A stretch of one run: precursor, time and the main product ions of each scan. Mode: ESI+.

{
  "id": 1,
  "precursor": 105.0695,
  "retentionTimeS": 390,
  "ions": {"79.053": 8, "103.030": 4, "103.056": 14, "105.068": 100}
}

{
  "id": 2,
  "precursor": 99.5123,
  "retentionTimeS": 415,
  "ions": {"74.951": 12, "79.001": 8, "88.007": 20, "97.009": 100}
}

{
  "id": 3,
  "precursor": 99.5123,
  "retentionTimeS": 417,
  "ions": {"88.010": 14, "97.008": 100, "98.009": 9}
}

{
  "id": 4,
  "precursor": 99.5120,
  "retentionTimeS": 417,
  "ions": {"78.999": 10, "88.006": 16, "97.009": 100, "98.000": 6}
}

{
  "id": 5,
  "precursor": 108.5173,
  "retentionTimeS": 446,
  "ions": {"95.508": 100, "97.009": 93}
}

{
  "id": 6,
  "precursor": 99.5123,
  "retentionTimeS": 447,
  "ions": {"77.997": 8, "88.004": 34, "97.009": 100}
}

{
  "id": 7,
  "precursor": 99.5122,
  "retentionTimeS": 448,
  "ions": {"88.002": 45, "97.010": 100, "98.005": 12}
}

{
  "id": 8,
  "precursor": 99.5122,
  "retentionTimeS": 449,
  "ions": {"88.006": 13, "97.010": 100, "98.008": 13}
}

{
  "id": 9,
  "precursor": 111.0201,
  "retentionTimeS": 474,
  "ions": {"78.997": 5, "88.004": 65, "88.035": 5, "88.055": 4, "97.010": 100, "97.037": 4, "97.135": 5, "98.007": 12, "99.007": 4, "102.951": 3, "105.993": 4, "106.015": 68, "107.011": 12, "109.022": 6}
}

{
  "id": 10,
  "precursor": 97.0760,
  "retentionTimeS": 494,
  "ions": {"86.512": 16, "97.076": 100}
}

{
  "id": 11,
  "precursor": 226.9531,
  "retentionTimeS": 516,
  "ions": {"82.943": 9, "90.976": 100, "114.055": 16, "115.962": 10, "117.980": 12, "125.060": 11, "127.106": 11, "148.968": 16, "167.069": 11, "167.148": 8, "170.095": 7, "173.106": 14, "173.969": 13, "178.007": 12, "179.984": 9, "181.047": 9, "181.106": 7, "182.156": 14, "184.209": 14, "197.016": 11, "204.994": 11, "225.144": 11}
}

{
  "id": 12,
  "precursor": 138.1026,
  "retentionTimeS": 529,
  "ions": {"80.052": 5, "96.080": 7, "109.062": 5, "121.074": 15, "138.100": 100}
}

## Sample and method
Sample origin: Escherichia coli
Mass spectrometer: maXis 4G
Extract: solid-phase extraction, methanol eluate
Medium: tryptic soy broth
Material: culture supernatant
Study: AMG Bloom Attack
